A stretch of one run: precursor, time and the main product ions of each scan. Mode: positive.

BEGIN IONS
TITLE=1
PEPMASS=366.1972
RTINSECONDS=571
88.1130 623
201.0456 92
279.0940 999
279.1882 36
366.2011 323
END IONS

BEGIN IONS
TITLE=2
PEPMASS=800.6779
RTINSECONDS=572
161.1323 109
501.3922 490
527.4075 634
577.5164 999
800.6725 597
END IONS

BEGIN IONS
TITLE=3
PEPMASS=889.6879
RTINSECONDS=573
88.1137 7
251.1025 21
315.1911 9
327.2253 5
501.3853 6
527.4148 5
541.3890 13
567.4043 8
577.5195 20
578.5181 20
590.4841 7
616.4986 7
639.4919 5
790.7753 6
802.7751 10
806.6326 9
807.6357 118
831.6507 5
845.6196 59
872.7172 5
872.7458 12
889.6837 999
END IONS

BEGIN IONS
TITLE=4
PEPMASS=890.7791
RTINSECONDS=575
545.4531 34
577.5200 40
591.4982 565
603.5331 278
617.5127 68
805.6241 179
873.7504 69
890.7761 999
END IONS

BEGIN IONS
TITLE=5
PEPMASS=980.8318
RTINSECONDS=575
291.2311 70
655.4913 108
963.7263 999
END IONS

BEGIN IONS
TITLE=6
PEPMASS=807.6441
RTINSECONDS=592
184.0730 29
507.4341 26
507.4569 18
508.4456 42
508.4647 17
521.4534 16
525.4489 18
527.4656 11
547.4794 19
551.4082 10
551.4673 18
553.4871 12
576.4917 11
579.5271 15
581.5042 11
601.5123 27
603.5295 19
604.5320 44
748.5513 12
772.6420 13
789.7923 13
807.6492 999
END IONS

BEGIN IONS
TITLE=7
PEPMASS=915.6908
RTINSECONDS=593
88.0774 26
88.1137 101
89.1168 14
547.4669 6
599.5049 9
600.5204 5
601.5207 15
602.5208 36
603.5223 5
604.5408 18
633.5993 10
651.5980 7
833.6630 38
849.6938 21
870.7218 9
897.8542 11
898.7725 9
899.7183 16
912.8503 8
915.6843 999
END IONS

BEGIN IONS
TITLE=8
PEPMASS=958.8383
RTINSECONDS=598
88.1131 42
876.7126 774
900.7007 30
958.8280 999
END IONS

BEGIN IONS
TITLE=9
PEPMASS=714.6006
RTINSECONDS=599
161.1338 31
367.3372 169
369.3521 999
385.3479 99
714.6003 599
END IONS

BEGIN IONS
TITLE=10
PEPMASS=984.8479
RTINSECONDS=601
88.1137 50
899.7034 61
902.7270 866
926.7274 63
984.8431 999
END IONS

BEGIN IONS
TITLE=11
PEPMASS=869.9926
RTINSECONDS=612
88.1178 94
264.2782 36
567.5349 106
588.5917 162
782.5610 999
852.8130 65
855.7357 457
855.7563 65
END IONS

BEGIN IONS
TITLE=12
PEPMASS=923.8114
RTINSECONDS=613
311.2365 59
313.2611 118
314.2658 66
575.5027 665
576.5062 999
577.5184 658
578.5215 958
601.5181 130
602.5215 233
603.5345 87
604.5363 154
622.4897 77
623.5010 151
624.5057 304
625.5193 120
626.5221 247
628.5375 59
649.5196 249
650.5219 564
888.7473 60
906.7610 612
920.8312 63
END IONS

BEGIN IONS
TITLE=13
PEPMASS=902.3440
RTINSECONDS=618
270.2248 68
287.2441 66
314.2758 76
576.5052 55
577.5105 71
578.5210 282
579.5213 509
580.5280 437
581.5349 162
596.8583 83
597.8622 999
598.8573 68
601.5123 115
602.5143 146
603.5220 144
604.5411 110
613.8904 411
627.5305 145
628.5234 154
884.7368 59
884.7549 194
885.7681 176
END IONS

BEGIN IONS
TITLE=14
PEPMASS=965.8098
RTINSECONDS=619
59.0630 339
134.0722 42
853.7136 83
880.7387 999
905.6808 73
906.6736 58
921.7189 50
929.7081 76
948.8972 48
END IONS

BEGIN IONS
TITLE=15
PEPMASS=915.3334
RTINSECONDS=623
609.8652 79
610.8704 640
611.8771 656
612.8828 455
613.8891 193
614.8913 28
915.3284 999
END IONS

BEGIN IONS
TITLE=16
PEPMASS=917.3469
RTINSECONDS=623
611.8777 215
612.8820 999
613.8887 775
614.8942 140
917.3407 997
END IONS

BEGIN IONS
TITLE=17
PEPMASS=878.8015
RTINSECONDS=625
575.4976 10
576.5032 32
577.5110 73
578.5141 115
579.5204 119
580.5267 84
581.5317 51
582.5505 5
602.5207 31
603.5264 68
604.5298 104
605.5295 82
607.5424 7
843.7681 6
861.7760 43
878.7979 999
END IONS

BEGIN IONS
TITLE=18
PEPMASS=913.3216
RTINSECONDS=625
264.2694 13
591.5360 22
592.5366 14
607.8528 19
608.8593 240
609.8654 272
610.8724 235
611.8779 154
612.8816 98
613.8888 39
614.6281 10
894.8585 46
895.8591 27
905.7529 15
913.3188 999
END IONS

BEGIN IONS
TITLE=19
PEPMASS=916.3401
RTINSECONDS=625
610.8714 46
611.8784 460
612.8843 999
613.8915 167
916.3367 866
END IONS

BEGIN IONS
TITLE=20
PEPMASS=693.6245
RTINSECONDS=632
369.3512 252
370.3550 679
371.3587 999
372.3611 381
693.6282 537
END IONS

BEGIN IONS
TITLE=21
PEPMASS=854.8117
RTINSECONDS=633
551.4922 39
552.5013 195
553.5087 452
554.5134 492
555.5136 306
578.5270 292
579.5260 689
580.5270 999
581.5270 661
852.0732 43
END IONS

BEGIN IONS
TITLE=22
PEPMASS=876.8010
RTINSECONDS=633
239.2366 37
265.2517 89
313.2738 39
339.2892 53
575.5010 157
577.5145 999
578.5372 146
578.9045 68
579.1011 49
579.2673 226
579.4576 119
579.5158 65
603.5294 985
605.1423 61
605.5192 272
859.7705 241
873.9999 69
876.7947 594
END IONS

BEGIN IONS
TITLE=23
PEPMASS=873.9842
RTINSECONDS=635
574.4891 222
574.5899 498
574.6089 75
575.5000 754
576.5056 999
576.5939 113
577.4848 150
577.5289 301
578.5333 75
594.6082 153
599.4814 77
599.4993 74
599.5280 153
600.5087 729
600.5970 115
601.4967 115
602.5131 192
602.5252 115
603.5320 192
856.7489 733
856.8409 763
856.8855 92
END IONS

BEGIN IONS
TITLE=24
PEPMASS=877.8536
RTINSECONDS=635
265.2527 49
575.5028 220
576.5057 362
577.5161 745
578.5195 999
579.5334 289
580.5350 338
603.5318 615
604.5359 867
606.5483 64
860.7776 152
874.9997 48
END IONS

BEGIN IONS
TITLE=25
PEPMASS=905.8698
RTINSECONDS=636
601.5167 32
602.5209 151
603.5283 390
604.5361 725
605.5408 999
606.5445 880
607.5565 240
608.5590 186
631.5573 42
632.5544 41
888.8003 176
END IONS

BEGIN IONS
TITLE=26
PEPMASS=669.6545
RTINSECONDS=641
369.3511 239
370.3555 798
371.3592 999
372.3622 500
END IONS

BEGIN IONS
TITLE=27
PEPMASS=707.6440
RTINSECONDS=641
59.0635 212
163.1445 20
189.1609 11
203.1731 17
205.1895 8
409.3829 51
410.3871 151
648.5450 20
690.7386 41
707.6487 999
END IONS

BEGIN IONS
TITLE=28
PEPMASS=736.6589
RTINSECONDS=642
70.0685 10
88.0772 205
88.1138 208
116.1456 11
179.0022 16
431.2784 33
611.2700 8
683.5784 10
701.5685 81
718.7957 7
719.5642 7
719.6133 7
719.7496 7
736.6594 999
END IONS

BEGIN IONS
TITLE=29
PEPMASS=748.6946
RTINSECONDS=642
83.0874 21
100.1136 457
748.6937 999
END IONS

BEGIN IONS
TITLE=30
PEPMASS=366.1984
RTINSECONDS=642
88.1139 540
201.0440 96
223.1050 115
265.1313 38
279.0934 999
282.1822 61
366.2004 322
END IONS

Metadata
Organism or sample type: Homo sapiens
Study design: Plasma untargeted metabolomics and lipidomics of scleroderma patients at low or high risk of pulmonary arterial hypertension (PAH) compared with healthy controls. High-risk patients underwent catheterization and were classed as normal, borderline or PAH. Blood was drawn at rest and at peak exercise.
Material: plasma
Method: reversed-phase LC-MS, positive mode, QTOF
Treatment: peak exercise
Clinical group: scleroderma with PAH
Dataset: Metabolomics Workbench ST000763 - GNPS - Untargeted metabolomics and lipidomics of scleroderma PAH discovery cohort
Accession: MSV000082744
